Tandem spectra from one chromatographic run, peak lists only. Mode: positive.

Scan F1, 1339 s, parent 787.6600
```
184.0385|100
185.0455|23
186.0776|8
768.7714|6
769.7607|14
```

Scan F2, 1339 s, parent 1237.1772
```
807.6718|7
831.4949|5
832.4739|6
833.3400|2
924.0207|6
924.7493|2
967.4459|2
1026.3690|2
1027.2725|3
1100.1779|3
1101.2175|13
1102.0537|38
1110.8590|3
1115.1943|5
1116.1672|30
1130.5409|4
1131.4259|23
1132.1733|59
1133.2281|4
1189.3345|22
1190.2316|100
1204.1075|59
1205.4795|5
1206.2070|23
1221.2119|14
1222.1956|43
```

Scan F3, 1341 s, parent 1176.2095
```
597.1912|5
622.7633|3
816.9978|3
866.2585|3
867.4168|2
892.1611|2
905.9677|3
952.2279|4
965.2010|5
966.2427|4
1015.0435|4
1039.5247|19
1040.1787|41
1054.1753|24
1068.9312|6
1070.2704|18
1088.1229|5
1088.9899|6
1119.1718|5
1127.5411|17
1128.2052|100
1128.9545|3
1142.3452|9
1143.7111|18
1144.3167|26
1146.0868|2
1159.4028|23
1160.2117|56
```

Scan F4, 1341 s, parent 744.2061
```
147.0660|16
149.0453|69
167.0558|11
184.0739|5
207.0330|8
209.0122|2
221.0850|49
223.0643|3
225.0436|32
239.0957|15
266.9998|7
281.0518|100
283.0314|2
285.0104|17
299.0625|83
324.9879|4
326.9669|15
341.0188|70
342.9974|2
344.9774|24
355.0710|42
359.0294|65
400.9857|6
415.0378|54
429.0897|10
460.9539|3
475.0045|6
503.1115|2
```

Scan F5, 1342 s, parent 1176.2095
```
834.9501|2
836.7478|3
877.1000|2
905.2186|3
951.2212|7
965.1617|13
1038.1265|5
1039.1545|46
1053.0566|29
1053.7793|2
1069.1799|14
1087.1302|3
1088.1078|7
1126.5813|25
1127.2739|100
1131.8276|2
1141.1025|8
1142.4636|8
1143.1100|33
1158.0287|8
1158.6428|8
1159.2524|50
1160.5338|2
```

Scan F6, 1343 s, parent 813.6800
```
184.0599|100
185.0540|20
186.0543|6
753.6369|3
794.7634|11
795.7898|17
```

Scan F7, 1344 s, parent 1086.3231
```
281.0860|7
282.0839|3
298.9302|3
300.1987|3
341.1334|8
354.9926|31
356.0685|21
371.2343|4
372.1534|5
429.0792|25
430.1422|20
445.1517|7
503.1242|18
504.1092|13
577.2393|7
578.2215|6
800.2849|3
833.8275|3
836.5673|3
983.1782|4
999.0676|2
1022.4564|3
1036.6765|13
1038.0532|100
1050.9349|3
1052.2882|18
1069.9230|3
1070.8956|6
```

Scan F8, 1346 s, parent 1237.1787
```
830.9269|5
832.2446|5
1026.1964|3
1027.0692|7
1100.2279|10
1101.1478|39
1114.2213|5
1115.1044|27
1117.2043|4
1130.5649|4
1131.1995|12
1189.0981|100
1190.0638|3
1203.2230|42
1204.2640|3
1205.1677|20
1219.6971|2
1220.5680|15
1221.2083|57
```

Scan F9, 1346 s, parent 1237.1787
```
818.2043|2
831.0692|11
831.9955|6
1011.9804|5
1025.1766|3
1026.0371|13
1099.1383|7
1100.1283|44
1113.3486|6
1114.2211|31
1116.0776|2
1130.0544|14
1187.2217|8
1188.1270|100
1200.8590|2
1202.0684|28
1204.0074|22
1218.8163|6
1219.5925|16
1220.2073|74
```

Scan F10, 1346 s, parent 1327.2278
```
833.8770|3
847.9006|3
879.5419|3
1027.0536|3
1100.4164|5
1101.1278|15
1113.9973|4
1115.2064|20
1130.9996|5
1175.0664|6
1187.2560|4
1188.2605|8
1189.1287|71
1203.0149|25
1204.2506|8
1205.1760|22
1220.1044|13
1221.2443|43
1223.2566|3
1263.1843|15
1275.7505|7
1277.1404|100
1283.8246|4
1292.6154|26
1293.2495|68
1295.2583|5
1310.2047|4
1311.0984|11
```

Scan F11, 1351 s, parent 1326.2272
```
833.9892|7
894.0995|5
980.8994|13
1086.2208|7
1099.1681|7
1100.1571|20
1114.2423|28
1130.1678|10
1148.1478|4
1174.1589|12
1186.7035|7
1187.4521|13
1188.1221|77
1189.1178|5
1201.4711|7
1202.2802|23
1204.0839|21
1218.9738|9
1220.3451|27
1238.4008|8
1239.2316|7
1262.1162|11
1267.8190|5
1276.0312|100
1276.8878|5
1292.2363|91
1293.4619|4
1309.5229|10
```

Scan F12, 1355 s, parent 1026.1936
```
147.0662|16
149.0453|77
167.0559|10
207.0334|6
221.0851|41
225.0436|20
239.0957|17
281.0521|18
285.0104|7
299.0619|14
326.9684|7
341.0194|13
344.9783|10
359.0285|10
400.9860|26
418.9944|9
433.3467|4
460.9529|28
475.0066|11
534.9711|34
594.9384|49
608.9904|14
654.9047|33
668.9606|18
728.9254|100
742.9761|24
816.9958|7
849.8657|6
```

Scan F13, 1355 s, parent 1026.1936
```
905.0786|18
993.0972|100
993.8529|2
1008.5190|7
1009.2182|17
```

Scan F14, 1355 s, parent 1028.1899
```
147.0655|20
149.0451|100
167.0560|13
221.0846|53
222.0855|11
225.0430|21
239.0949|20
281.0522|18
299.0620|18
341.0163|11
359.0293|11
400.9859|23
402.9830|10
460.9520|22
462.9477|19
534.9714|19
535.9733|18
536.9704|23
594.9379|23
595.9399|19
596.9364|38
654.9070|11
656.9042|27
670.9560|19
728.9268|25
729.9227|37
730.9233|97
744.9773|31
```

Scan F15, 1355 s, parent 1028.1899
```
906.3340|3
907.1669|15
995.1320|100
995.8435|3
1011.1634|23
```

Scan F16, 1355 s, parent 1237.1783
```
669.1311|7
785.0542|7
797.8617|6
825.8010|11
827.0264|6
834.7385|11
838.7269|13
853.8828|7
863.7383|6
924.0641|9
925.7148|9
929.7498|12
930.5390|9
1011.9712|6
1041.3054|7
1095.8839|15
1100.4302|10
1101.0887|16
1114.1639|9
1115.1777|6
1131.1068|8
1140.1414|5
1178.8889|9
1189.1990|100
1203.1825|29
1205.2061|67
1220.7679|25
1221.4547|15
```

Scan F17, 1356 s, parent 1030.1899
```
908.0689|3
909.0800|15
996.2719|13
997.1507|100
1012.3151|5
1013.1299|25
```

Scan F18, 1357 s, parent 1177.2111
```
952.5583|3
953.2219|4
967.1757|7
1040.2649|8
1041.2732|25
1055.3496|9
1128.5284|13
1129.2556|65
1142.1349|8
1143.2212|100
1143.9277|3
1145.2124|15
1160.2292|6
1161.2440|35
```

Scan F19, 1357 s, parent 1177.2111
```
966.1370|6
1039.2897|8
1040.1746|29
1053.3838|4
1054.2703|9
1070.2261|2
1127.4779|8
1128.2845|41
1142.0894|100
1143.2543|4
1144.2998|16
1159.0172|6
1160.2141|42
```

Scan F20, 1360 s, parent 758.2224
```
147.0662|15
149.0454|68
167.0559|10
184.0740|8
207.0330|9
221.0852|53
225.0437|33
239.0957|18
266.9999|6
281.0519|100
282.0523|11
285.0104|15
299.0627|81
300.0633|9
326.9668|11
341.0191|69
342.0195|10
344.9777|19
355.0713|50
356.0720|7
359.0296|61
360.0299|8
400.9862|6
415.0381|60
416.0385|11
429.0900|19
475.0048|7
503.1097|5
```

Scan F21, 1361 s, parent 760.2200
```
147.0661|20
149.0453|96
167.0558|14
184.0739|16
221.0851|64
222.0855|16
223.0811|16
225.0438|40
239.0957|21
281.0519|100
282.0522|39
283.0492|50
299.0626|81
300.0632|32
301.0598|42
341.0189|58
342.0193|32
343.0170|46
355.0712|39
356.0715|21
357.0689|34
359.0295|50
360.0298|25
361.0273|41
415.0378|37
416.0384|28
417.0363|55
431.0885|17
```

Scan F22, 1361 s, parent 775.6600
```
125.0002|4
184.0739|100
185.0775|22
186.0782|8
```

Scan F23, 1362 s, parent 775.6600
```
184.0778|100
185.0935|18
186.0813|4
650.7316|2
756.7582|14
757.7759|7
```

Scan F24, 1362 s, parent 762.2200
```
147.0661|21
149.0452|100
151.0418|42
221.0846|44
222.0852|27
223.0816|31
225.0439|39
281.0515|70
282.0522|51
283.0488|83
284.0494|25
299.0623|56
300.0626|40
301.0594|76
341.0186|30
342.0191|31
343.0160|68
344.0164|28
355.0706|21
357.0678|49
358.0688|25
359.0324|29
360.0299|26
361.0269|51
416.0375|24
417.0357|47
418.0358|34
419.0323|31
```

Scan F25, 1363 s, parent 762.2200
```
281.0428|57
282.0399|48
283.0146|80
284.0218|25
285.0319|15
299.0602|14
300.0265|12
301.0215|20
342.0609|7
342.9983|17
344.0231|7
355.0496|8
357.0558|16
358.0453|8
359.1302|7
417.0283|8
429.0662|16
430.0972|19
431.0698|59
432.0912|34
433.0908|32
503.0777|14
504.1610|31
505.1394|100
506.1119|74
507.0905|94
638.5493|7
745.2502|11
```

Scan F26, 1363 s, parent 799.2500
```
184.0612|100
738.6628|2
739.7451|13
781.7667|15
```

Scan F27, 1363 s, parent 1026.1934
```
113.1483|4
147.0654|12
149.0452|66
167.0556|10
221.0851|40
225.0441|19
239.0959|10
281.0502|13
285.0092|5
299.0620|11
341.0166|9
344.9783|9
359.0293|9
400.9831|20
415.0370|5
418.9937|7
460.9519|29
463.3121|4
475.0017|7
534.9718|34
594.9376|50
608.9899|11
654.9052|25
664.4128|4
668.9576|16
728.9248|100
742.9761|26
759.1388|4
```

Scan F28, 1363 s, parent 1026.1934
```
905.0242|18
993.0601|100
1009.0674|29
```

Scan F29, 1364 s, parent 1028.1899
```
906.2741|3
907.2352|16
994.1494|9
995.1948|100
1010.0198|2
1010.6624|4
1011.2838|27
```

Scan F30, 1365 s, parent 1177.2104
```
953.1877|7
966.9417|7
1039.3479|3
1041.0262|43
1055.2249|4
1071.1406|10
1128.5132|8
1129.2112|40
1143.1212|100
1144.2129|3
1145.1801|13
1146.0168|2
1161.1467|17
```

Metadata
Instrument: LTQ Velos ETD
Run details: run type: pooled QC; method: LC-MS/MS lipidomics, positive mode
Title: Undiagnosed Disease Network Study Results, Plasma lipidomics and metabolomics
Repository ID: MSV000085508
